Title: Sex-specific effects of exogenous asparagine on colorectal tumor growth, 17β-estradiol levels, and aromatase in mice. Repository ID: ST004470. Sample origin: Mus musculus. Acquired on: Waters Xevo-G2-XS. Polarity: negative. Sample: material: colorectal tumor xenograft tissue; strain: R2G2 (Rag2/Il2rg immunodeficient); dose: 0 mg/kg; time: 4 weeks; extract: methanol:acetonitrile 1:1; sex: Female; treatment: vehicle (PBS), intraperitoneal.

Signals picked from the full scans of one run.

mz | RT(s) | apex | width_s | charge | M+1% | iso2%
991.585 | 151 | 2.9e3 | 5 | - | - | -
1016.647 | 151 | 2.8e3 | 2 | - | - | -
1024.650 | 151 | 2.7e3 | 4 | - | - | -
982.573 | 151 | 2.6e3 | 4 | 1 | 54 | -
303.082 | 151 | 2.4e3 | 4 | - | - | -
497.286 | 151 | 2.4e3 | 6 | - | - | -
190.034 | 151 | 2.4e3 | 11 | - | - | -
834.014 | 151 | 2.3e3 | 3 | 1 | 67 | -
87.007 | 151 | 2.2e3 | 3 | - | - | -
833.008 | 151 | 2.1e3 | 3 | - | - | -
1055.724 | 151 | 1.6e3 | 3 | - | - | -
1017.631 | 151 | 1.6e3 | 4 | - | - | -
1034.602 | 151 | 1.6e3 | 5 | 1 | 62 | -
1056.708 | 151 | 1.4e3 | 4 | - | - | -
1076.683 | 151 | 1.4e3 | 4 | - | - | -
819.994 | 151 | 1.3e3 | 3 | 1 | 64 | -
147.028 | 151 | 1.3e3 | 7 | - | - | -
205.027 | 151 | 1.3e3 | 6 | - | - | -
1043.672 | 151 | 1.2e3 | 3 | - | - | -
939.546 | 151 | 1.1e3 | 7 | - | - | -
901.556 | 151 | 1.1e3 | 7 | - | - | -
140.984 | 151 | 1.0e3 | 11 | - | - | -
367.044 | 151 | 9.8e2 | 7 | - | - | -
156.011 | 151 | 9.3e2 | 30 | - | - | -
753.181 | 152 | 6.2e3 | 3 | - | - | -
1010.602 | 152 | 5.8e3 | 5 | 1 | 65 | -
969.055 | 152 | 4.5e3 | 3 | 2 | 124 | -
1031.666 | 152 | 3.7e3 | 4 | - | - | -
1026.641 | 152 | 3.2e3 | 4 | 1 | 61 | -
417.075 | 152 | 2.8e3 | 3 | - | - | -
129.018 | 152 | 2.7e3 | 12 | - | - | -
941.537 | 152 | 2.7e3 | 3 | - | - | -
769.146 | 152 | 2.6e3 | 2 | - | - | -
1057.753 | 152 | 2.0e3 | 4 | - | - | -
1008.589 | 152 | 2.0e3 | 4 | 1 | 58 | -
833.000 | 152 | 1.9e3 | 4 | - | - | -
1090.085 | 152 | 1.7e3 | 3 | 2 | 153 | -
943.042 | 152 | 1.6e3 | 3 | - | - | -
942.033 | 152 | 1.4e3 | 3 | - | - | -
189.003 | 152 | 1.3e3 | 4 | - | - | -
132.028 | 152 | 1.2e3 | 4 | - | - | -
495.269 | 152 | 1.1e3 | 6 | - | - | -
435.087 | 152 | 1.1e3 | 5 | - | - | -
122.974 | 152 | 9.3e3 | 5 | - | - | -
140.033 | 152 | 6.5e3 | 5 | - | - | -
955.540 | 152 | 3.9e3 | 3 | 2 | 79 | -
968.044 | 152 | 3.7e3 | 3 | - | - | -
1018.626 | 152 | 3.0e3 | 5 | 1 | 59 | 82
122.023 | 152 | 2.8e3 | 5 | - | - | -
954.535 | 152 | 2.6e3 | 4 | 2 | 108 | -
124.038 | 152 | 1.7e3 | 5 | - | - | -
957.555 | 152 | 1.7e3 | 2 | - | - | -
1078.590 | 152 | 1.4e3 | 3 | - | - | -
1058.743 | 152 | 1.3e3 | 3 | - | - | -
1055.706 | 152 | 1.3e3 | 4 | - | - | -
1076.576 | 152 | 1.2e3 | 2 | 2 | 108 | -
965.548 | 152 | 9.3e2 | 2 | - | - | -
671.462 | 152 | 7.5e3 | 6 | - | - | -
182.044 | 152 | 2.5e3 | 4 | - | - | -
889.514 | 152 | 1.2e3 | 5 | - | - | -
917.551 | 153 | 5.9e3 | 3 | - | - | -
301.019 | 153 | 5.3e3 | 2 | - | - | -
915.532 | 153 | 3.1e3 | 5 | - | - | -
1025.647 | 153 | 1.6e3 | 6 | - | - | -
545.088 | 153 | 1.3e3 | 2 | - | - | -
561.054 | 153 | 1.0e3 | 1 | - | - | -
191.018 | 153 | 1.0e4 | 12 | - | - | -
505.254 | 153 | 1.0e3 | 2 | - | - | -
920.545 | 153 | 2.5e3 | 2 | 1 | 60 | -
645.448 | 153 | 2.2e3 | 12 | - | - | -
922.555 | 153 | 2.0e3 | 3 | 1 | 57 | -
1039.617 | 154 | 5.5e3 | 4 | 1 | 104 | 50
1064.626 | 154 | 3.1e3 | 3 | 1 | 64 | -
941.555 | 154 | 2.5e3 | 3 | - | - | -
725.321 | 154 | 2.2e3 | 3 | 1 | 48 | -
800.502 | 154 | 1.5e3 | 3 | - | - | -
825.572 | 154 | 1.4e3 | 2 | - | - | -
1069.649 | 154 | 1.1e3 | 4 | - | - | -
1062.614 | 154 | 1.0e3 | 4 | - | - | -
1012.602 | 154 | 8.8e3 | 4 | 1 | 62 | -
822.572 | 154 | 8.2e3 | 8 | - | - | -
1036.602 | 154 | 3.7e3 | 4 | - | - | -
810.541 | 154 | 2.6e3 | 3 | 1 | 44 | 51
898.556 | 154 | 2.6e3 | 5 | 1 | 59 | -
753.540 | 154 | 2.1e3 | 3 | - | - | -
800.491 | 154 | 1.5e3 | 3 | - | - | -
1066.638 | 154 | 4.0e3 | 4 | 1 | 60 | 49
896.542 | 154 | 3.7e3 | 4 | 1 | 54 | -
940.563 | 154 | 3.4e3 | 3 | - | - | -
134.894 | 154 | 1.8e3 | 6 | - | - | -
1095.746 | 154 | 1.3e3 | 3 | 1 | 72 | 51
1070.671 | 154 | 1.1e3 | 4 | - | - | -
894.525 | 155 | 4.6e3 | 3 | 1 | 61 | -
1093.726 | 155 | 1.5e3 | 3 | 1 | 70 | -
112.022 | 155 | 1.3e3 | 9 | - | - | -
798.560 | 155 | 4.1e3 | 5 | - | - | -
824.577 | 155 | 3.6e3 | 6 | - | - | -
647.464 | 155 | 2.2e3 | 16 | - | - | -
801.686 | 155 | 2.0e3 | 3 | 1 | 47 | -
738.509 | 155 | 1.6e3 | 5 | - | - | -
